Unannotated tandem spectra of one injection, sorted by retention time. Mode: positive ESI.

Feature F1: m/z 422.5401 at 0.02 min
m/z | Rel. Int.
:-: | :-:
131.0021 | 100
149.0118 | 95
167.0232 | 43
86.9757 | 12
307.9997 | 12
393.9731 | 11
98.9756 | 11
415.9762 | 11
112.9896 | 9
245.9369 | 8

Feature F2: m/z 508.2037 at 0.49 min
m/z | Rel. Int.
:-: | :-:
166.0865 | 100
120.0803 | 92
167.0894 | 12
121.0841 | 9
149.0593 | 7
131.0479 | 3
103.0535 | 2

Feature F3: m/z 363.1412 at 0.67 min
m/z | Rel. Int.
:-: | :-:
304.0938 | 100
203.0536 | 48
260.1028 | 34
278.1140 | 31
185.0428 | 17
86.0340 | 15
305.0959 | 13
261.0265 | 9
232.1105 | 8
304.0577 | 8
127.0375 | 7
156.0371 | 7
113.0695 | 7
219.0233 | 5

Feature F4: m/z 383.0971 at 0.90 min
m/z | Rel. Int.
:-: | :-:
203.0536 | 100
188.0717 | 76
146.0601 | 31
205.0980 | 15
205.0719 | 9
383.0940 | 9
189.0782 | 9
144.0820 | 8
159.0920 | 6
237.1031 | 6
204.0557 | 5
200.0454 | 5
221.0438 | 4
233.0403 | 3

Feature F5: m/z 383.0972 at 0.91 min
m/z | Rel. Int.
:-: | :-:
203.0532 | 100
188.0709 | 81
146.0594 | 18
205.0969 | 10
189.0771 | 10
205.0616 | 9
383.0975 | 9
144.0825 | 8
132.0791 | 5
204.0561 | 4
219.0929 | 4
170.0587 | 4
118.0654 | 4
107.0462 | 4

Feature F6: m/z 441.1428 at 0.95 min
m/z | Rel. Int.
:-: | :-:
150.0555 | 100
441.1450 | 99
204.0445 | 91
124.0860 | 45
254.1010 | 31
108.0449 | 29
156.0114 | 24
318.0674 | 19
186.0327 | 16
145.0485 | 14
255.1048 | 12
321.1010 | 10
270.0943 | 8
325.0501 | 8

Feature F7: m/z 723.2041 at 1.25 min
m/z | Rel. Int.
:-: | :-:
139.0387 | 100
301.0706 | 74
283.0605 | 27
622.0237 | 26
287.0552 | 23
421.0899 | 20
439.1029 | 19
591.1528 | 18
140.0421 | 14
291.0869 | 14
179.0361 | 13
302.0777 | 12
299.0547 | 9
163.0398 | 8

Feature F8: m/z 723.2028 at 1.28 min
m/z | Rel. Int.
:-: | :-:
139.0382 | 100
301.0718 | 70
283.0603 | 38
287.0549 | 22
439.1008 | 22
421.0905 | 22
622.0290 | 12
591.1479 | 11
291.0888 | 11
140.0416 | 10
163.0400 | 10
299.0549 | 9
302.0731 | 8
179.0344 | 8

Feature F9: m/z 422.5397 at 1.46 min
m/z | Rel. Int.
:-: | :-:
107.0497 | 100
131.0013 | 90
167.0227 | 84
149.0120 | 81
209.0838 | 26
153.0559 | 23
123.0436 | 22

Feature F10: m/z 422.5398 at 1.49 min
m/z | Rel. Int.
:-: | :-:
107.0469 | 100
149.0110 | 85
131.0007 | 57
209.0803 | 53
167.0221 | 51
123.0428 | 29
98.9754 | 20
191.0258 | 19
153.0570 | 19
148.0517 | 18
297.9892 | 18
112.9909 | 18

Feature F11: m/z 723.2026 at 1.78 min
m/z | Rel. Int.
:-: | :-:
139.0389 | 100
301.0717 | 56
283.0601 | 27
291.0868 | 25
421.0919 | 18
287.0564 | 13
439.1052 | 13
163.0377 | 10
302.0747 | 9
365.0518 | 9
284.0634 | 9
179.0333 | 7
140.0399 | 6
255.0663 | 5

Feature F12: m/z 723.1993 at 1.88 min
m/z | Rel. Int.
:-: | :-:
139.0387 | 100
301.0712 | 99
163.0396 | 57
283.0609 | 29
291.0878 | 22
302.0727 | 14
421.0920 | 12
591.1482 | 12
439.1005 | 11
140.0441 | 10
287.0598 | 8
365.0544 | 8
299.0565 | 8
179.0331 | 6

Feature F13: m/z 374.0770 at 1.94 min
m/z | Rel. Int.
:-: | :-:
163.0390 | 100
135.0445 | 15
164.0426 | 10
145.0287 | 8
273.0274 | 7
117.0327 | 4
255.0190 | 3
249.0275 | 2
267.0412 | 2
231.0193 | 2

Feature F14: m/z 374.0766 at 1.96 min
m/z | Rel. Int.
:-: | :-:
163.0388 | 100
135.0443 | 15
164.0422 | 10
145.0281 | 10
273.0284 | 7
117.0335 | 5
255.0150 | 3
215.0549 | 2
143.0015 | 2
249.0267 | 2

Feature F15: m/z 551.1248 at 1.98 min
m/z | Rel. Int.
:-: | :-:
163.0391 | 100
429.0717 | 11
411.0599 | 10
164.0434 | 9
273.0293 | 7
145.0278 | 6
135.0428 | 5
231.0185 | 4
393.0521 | 4
405.0694 | 3
249.0298 | 3
255.0179 | 3
447.0853 | 3
213.0065 | 3

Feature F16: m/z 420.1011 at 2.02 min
m/z | Rel. Int.
:-: | :-:
163.0390 | 100
135.0439 | 16
273.0279 | 14
164.0434 | 13
145.0289 | 11
411.0625 | 9
249.0286 | 7
255.0193 | 6
231.0173 | 6
117.0336 | 5
405.0699 | 4
267.0383 | 4
393.0500 | 3
203.0234 | 3

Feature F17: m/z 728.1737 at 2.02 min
m/z | Rel. Int.
:-: | :-:
377.0851 | 100
163.0390 | 95
355.1034 | 15
378.0876 | 11
164.0430 | 9
374.0760 | 8
585.1133 | 5
375.1269 | 5
429.0692 | 3
411.0613 | 3
551.1226 | 3
215.0522 | 3
356.1078 | 2
567.1038 | 2

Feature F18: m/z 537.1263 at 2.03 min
m/z | Rel. Int.
:-: | :-:
163.0395 | 100
147.0433 | 14
429.0721 | 11
164.0421 | 10
411.0557 | 9
377.0863 | 8
393.0637 | 8
273.0302 | 7
145.0294 | 6
237.0264 | 5
255.0197 | 4
413.0749 | 4
349.0509 | 4
135.0435 | 4

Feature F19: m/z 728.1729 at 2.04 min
m/z | Rel. Int.
:-: | :-:
377.0850 | 100
163.0393 | 91
378.0880 | 13
355.1025 | 11
164.0420 | 9
374.0765 | 8
429.0703 | 5
585.1129 | 5
375.1272 | 4
411.0624 | 3
215.0525 | 3
356.1068 | 2
551.1245 | 2

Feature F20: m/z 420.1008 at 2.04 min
m/z | Rel. Int.
:-: | :-:
163.0389 | 100
135.0437 | 14
273.0290 | 11
145.0287 | 11
164.0415 | 10
411.0605 | 7
231.0192 | 5
249.0302 | 4
255.0178 | 4
267.0383 | 3
161.0121 | 3
405.0714 | 3
387.0580 | 3
117.0311 | 3

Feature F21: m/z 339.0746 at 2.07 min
m/z | Rel. Int.
:-: | :-:
163.0391 | 100
273.0314 | 34
237.0275 | 27
135.0436 | 24
145.0282 | 18
255.0155 | 15
219.0186 | 13
164.0432 | 9
143.0016 | 8
117.0333 | 8
215.0203 | 8
161.0137 | 6
97.0267 | 6
124.9933 | 6

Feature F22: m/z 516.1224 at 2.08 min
m/z | Rel. Int.
:-: | :-:
163.0393 | 100
273.0282 | 16
411.0614 | 15
429.0685 | 15
164.0430 | 13
145.0289 | 7
393.0503 | 7
249.0254 | 5
135.0438 | 5
117.0328 | 4
341.0548 | 4
231.0196 | 4
405.0722 | 3
127.0376 | 3

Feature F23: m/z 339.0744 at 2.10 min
m/z | Rel. Int.
:-: | :-:
163.0390 | 100
273.0296 | 32
237.0282 | 31
145.0285 | 24
135.0447 | 20
215.0233 | 15
189.0057 | 11
255.0177 | 11
249.0285 | 11
197.0103 | 11
219.0198 | 11
164.0445 | 10
231.0212 | 7
142.9991 | 7

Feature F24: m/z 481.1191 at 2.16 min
m/z | Rel. Int.
:-: | :-:
163.0392 | 100
273.0306 | 26
237.0260 | 26
341.0572 | 23
393.0692 | 20
429.0698 | 20
219.0131 | 17
127.0380 | 14
323.0377 | 13
255.0188 | 13
399.0581 | 13
411.0629 | 12
85.0275 | 10
145.0283 | 9

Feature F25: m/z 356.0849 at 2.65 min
m/z | Rel. Int.
:-: | :-:
139.0387 | 100
177.0547 | 43
145.0283 | 23
163.0385 | 16
123.0428 | 15
227.0211 | 13
307.1050 | 9
147.0447 | 9
347.0421 | 8
197.0139 | 7
178.0591 | 7
245.0340 | 6
167.0214 | 6
215.0272 | 6

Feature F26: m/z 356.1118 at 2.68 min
m/z | Rel. Int.
:-: | :-:
177.0539 | 100
147.0448 | 54
145.0281 | 43
119.0491 | 14
139.0398 | 11
257.0320 | 10
163.0392 | 9
149.0612 | 7
117.0323 | 6
178.0573 | 5
124.9901 | 5
148.0468 | 4
164.0415 | 4
123.0445 | 3

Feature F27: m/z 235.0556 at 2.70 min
m/z | Rel. Int.
:-: | :-:
147.0437 | 100
119.0486 | 42
149.0118 | 30
91.0537 | 23
131.0002 | 20
167.0242 | 17
124.9910 | 11
148.0486 | 10
161.0121 | 8
134.9745 | 7
116.9847 | 7
98.9736 | 6
112.9925 | 6
143.0011 | 6

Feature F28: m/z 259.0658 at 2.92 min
m/z | Rel. Int.
:-: | :-:
91.0530 | 100
149.0123 | 56
131.0023 | 47
112.9910 | 21
167.0219 | 19
98.9766 | 19
168.9805 | 18
191.0204 | 17
229.0411 | 17
219.0172 | 16
173.0130 | 16
116.9853 | 13
92.0562 | 13
186.9897 | 11

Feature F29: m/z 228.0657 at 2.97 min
m/z | Rel. Int.
:-: | :-:
153.0185 | 100
98.9750 | 16
105.0682 | 13
105.0349 | 8
128.9870 | 7
116.9848 | 7
134.9958 | 6
219.0185 | 6
179.0363 | 6
110.9746 | 6
161.0176 | 6
197.0506 | 5
146.9948 | 5
152.9881 | 4

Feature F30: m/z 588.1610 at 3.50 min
m/z | Rel. Int.
:-: | :-:
317.0836 | 100
107.0498 | 25
297.0733 | 25
275.0933 | 25
219.0184 | 22
304.0678 | 21
238.0490 | 21
586.0427 | 19
349.0613 | 17
177.0075 | 14
543.2229 | 14

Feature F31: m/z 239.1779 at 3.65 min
m/z | Rel. Int.
:-: | :-:
221.1066 | 100
193.0751 | 82
175.0647 | 57
203.0957 | 54
207.0908 | 44
120.0628 | 40
157.0536 | 28
219.0914 | 28
189.0799 | 27
161.0479 | 22
143.0393 | 19
185.0858 | 19
171.0690 | 19
111.0559 | 18

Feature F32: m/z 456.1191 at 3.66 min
m/z | Rel. Int.
:-: | :-:
331.0490 | 100
349.0581 | 93
107.0476 | 40
247.0557 | 28
313.0408 | 26
332.0526 | 18
238.0522 | 17
275.0912 | 14
350.0653 | 12
243.0156 | 11
97.0264 | 11
169.0461 | 9
314.0410 | 7
127.0397 | 5

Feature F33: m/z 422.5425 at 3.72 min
m/z | Rel. Int.
:-: | :-:
149.0118 | 100
131.0014 | 99
167.0213 | 42
331.9528 | 19
112.9930 | 17
123.1145 | 16
202.1053 | 15
98.9737 | 14
393.9698 | 14

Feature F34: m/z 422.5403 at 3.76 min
m/z | Rel. Int.
:-: | :-:
149.0113 | 100
167.0215 | 44
131.0016 | 38
393.9720 | 20
202.1048 | 15
415.9763 | 11
98.9740 | 11
123.1193 | 11

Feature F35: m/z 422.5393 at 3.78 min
m/z | Rel. Int.
:-: | :-:
149.0121 | 100
167.0224 | 81
131.0012 | 61
202.1071 | 30
216.1239 | 19
98.9746 | 18
393.9724 | 15

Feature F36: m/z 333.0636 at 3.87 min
m/z | Rel. Int.
:-: | :-:
333.0638 | 100
202.1056 | 15
149.0588 | 11
149.0969 | 10
156.0765 | 6
145.0460 | 6

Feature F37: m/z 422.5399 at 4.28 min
m/z | Rel. Int.
:-: | :-:
131.0008 | 100
149.0129 | 84
167.0229 | 61
98.9748 | 27
100.9907 | 21
116.9874 | 20
137.0139 | 11
112.9893 | 11

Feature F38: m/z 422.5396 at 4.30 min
m/z | Rel. Int.
:-: | :-:
149.0135 | 100
131.0023 | 73
167.0228 | 46
169.0146 | 16
247.9299 | 11
393.9701 | 11
145.0493 | 11
98.9754 | 10
202.1140 | 9

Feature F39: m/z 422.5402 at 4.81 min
m/z | Rel. Int.
:-: | :-:
131.0009 | 100
149.0117 | 96
167.0219 | 65
112.9885 | 23
413.9760 | 17

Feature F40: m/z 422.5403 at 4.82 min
m/z | Rel. Int.
:-: | :-:
131.0009 | 100
149.0114 | 97
167.0240 | 48
98.9755 | 13
413.9780 | 13
119.0019 | 11
185.0380 | 11
202.1035 | 10
116.9827 | 10

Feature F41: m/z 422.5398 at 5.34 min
m/z | Rel. Int.
:-: | :-:
149.0123 | 100
131.0019 | 83
167.0223 | 54
112.9914 | 22
413.9831 | 18

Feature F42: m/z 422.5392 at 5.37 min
m/z | Rel. Int.
:-: | :-:
149.0124 | 100
131.0019 | 84
167.0232 | 80
98.9725 | 22
393.9781 | 17
112.9882 | 15
189.0092 | 14

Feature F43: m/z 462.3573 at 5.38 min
m/z | Rel. Int.
:-: | :-:
462.3589 | 100
362.2672 | 79
266.1768 | 31
363.2733 | 20
219.1768 | 20
322.2333 | 12
210.1123 | 8
267.1795 | 6
306.2041 | 5
184.1711 | 5
191.0406 | 5
183.0092 | 5
323.2362 | 5
305.2144 | 5

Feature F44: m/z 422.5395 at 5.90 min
m/z | Rel. Int.
:-: | :-:
149.0119 | 100
131.0001 | 79
393.9680 | 24
167.0217 | 21
223.0454 | 13
297.9876 | 12

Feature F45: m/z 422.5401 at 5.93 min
m/z | Rel. Int.
:-: | :-:
149.0124 | 100
131.0025 | 79
167.0220 | 24
331.9556 | 18
189.0081 | 17
112.9932 | 16
415.9774 | 13
413.9722 | 13

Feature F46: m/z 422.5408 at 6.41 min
m/z | Rel. Int.
:-: | :-:
149.0116 | 100
167.0263 | 51
131.0013 | 46
393.9724 | 12
189.0083 | 12

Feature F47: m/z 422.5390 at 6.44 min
m/z | Rel. Int.
:-: | :-:
149.0131 | 100
131.0006 | 73
167.0240 | 58
351.9579 | 24
189.0080 | 21
119.0016 | 20
204.9883 | 19
393.9774 | 19
365.1061 | 19

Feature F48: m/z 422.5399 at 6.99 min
m/z | Rel. Int.
:-: | :-:
149.0129 | 100
131.0012 | 84
167.0210 | 77
351.9680 | 20

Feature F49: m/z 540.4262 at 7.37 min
m/z | Rel. Int.
:-: | :-:
340.3222 | 100
540.4257 | 24
283.2635 | 20
341.3256 | 19
123.1157 | 14
102.0906 | 7
284.2693 | 6
366.3372 | 5
342.3248 | 3

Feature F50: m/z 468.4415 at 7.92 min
m/z | Rel. Int.
:-: | :-:
368.3530 | 100
468.4404 | 59
311.2956 | 57
369.3591 | 33
312.3001 | 21
102.0902 | 14
123.1168 | 7
328.3200 | 6
85.0627 | 5

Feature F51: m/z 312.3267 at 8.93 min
m/z | Rel. Int.
:-: | :-:
312.3268 | 100
88.0742 | 18
310.3080 | 7
242.2877 | 2

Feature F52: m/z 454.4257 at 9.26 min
m/z | Rel. Int.
:-: | :-:
270.3163 | 100
138.1275 | 61
184.1338 | 58
408.4197 | 32
166.1237 | 31
436.4165 | 30
268.3020 | 14
271.3187 | 13
185.1369 | 10
409.4264 | 9
121.1002 | 8
167.1247 | 6
139.1319 | 5
413.2649 | 5

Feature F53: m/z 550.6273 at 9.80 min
m/z | Rel. Int.
:-: | :-:
550.6300 | 100
203.0531 | 11
184.8869 | 3
135.0010 | 3

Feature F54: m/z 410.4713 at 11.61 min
m/z | Rel. Int.
:-: | :-:
410.4739 | 100
184.9814 | 21
186.2243 | 6
179.0317 | 6
205.0710 | 5

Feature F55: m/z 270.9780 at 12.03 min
m/z | Rel. Int.
:-: | :-:
135.0024 | 100
132.9866 | 12
104.9907 | 11
203.0514 | 9
200.9762 | 7
148.0876 | 7
230.1395 | 6
158.9633 | 6
205.0685 | 5

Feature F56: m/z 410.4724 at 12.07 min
m/z | Rel. Int.
:-: | :-:
410.4734 | 100
184.9788 | 17
135.0033 | 13
136.0085 | 7
205.0666 | 5

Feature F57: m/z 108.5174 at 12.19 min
m/z | Rel. Int.
:-: | :-:
97.0095 | 100
57.9337 | 95
88.0039 | 85
106.0150 | 69
101.9487 | 43
71.9393 | 30

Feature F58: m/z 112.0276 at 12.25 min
m/z | Rel. Int.
:-: | :-:
72.9369 | 100
90.9475 | 90
99.9453 | 80
97.0102 | 76
93.0171 | 65
101.9485 | 65
103.9443 | 60
59.9290 | 53
57.9320 | 50
106.0152 | 50
108.9579 | 46
84.0135 | 38
93.9557 | 36

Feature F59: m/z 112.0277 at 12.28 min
m/z | Rel. Int.
:-: | :-:
90.9466 | 100
72.9359 | 79
97.0097 | 62
59.9305 | 43
106.0124 | 42
98.0076 | 35
99.9467 | 35
101.9465 | 35
57.9370 | 33
56.9638 | 28
100.9423 | 27
82.9777 | 26
93.0191 | 25
87.0024 | 22

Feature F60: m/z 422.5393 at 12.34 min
m/z | Rel. Int.
:-: | :-:
131.0008 | 100
149.0121 | 96
167.0230 | 59
112.9915 | 15
311.9422 | 12
290.9291 | 12
202.1094 | 10
247.9148 | 9
331.9664 | 9
282.9633 | 9
297.9922 | 9

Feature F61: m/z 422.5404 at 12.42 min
m/z | Rel. Int.
:-: | :-:
149.0124 | 100
131.0024 | 68
167.0228 | 23
112.9916 | 17
234.9025 | 11
289.9138 | 11
191.8810 | 10
164.9835 | 10
393.9684 | 10
254.8796 | 10
289.9397 | 10
331.9575 | 10
98.9746 | 9
58.9597 | 9

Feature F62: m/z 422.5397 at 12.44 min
m/z | Rel. Int.
:-: | :-:
131.0005 | 100
167.0235 | 91
149.0125 | 81
119.0023 | 20
331.9551 | 19
265.9209 | 19
351.9632 | 15
98.9744 | 14
132.0044 | 14
263.9157 | 12
197.8899 | 12
393.9700 | 11
416.9635 | 10
112.9911 | 9

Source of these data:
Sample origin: Malus domestica
Instrument: maXis
Study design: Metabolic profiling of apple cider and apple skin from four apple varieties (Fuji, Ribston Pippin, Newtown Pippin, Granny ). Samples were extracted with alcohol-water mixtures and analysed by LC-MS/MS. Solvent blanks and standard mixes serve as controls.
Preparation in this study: Methanol-water or ethanol-water extraction with internal standards (sulfa drugs); C18 reversed-phase UHPLC, Bruker maXis Impact QTOF, positive electrospray, LC-MS/MS.
Run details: material: apple cider; strain: Granny; extract: ethanol-water (9:1); method: maXis Impact HD, C18, positive
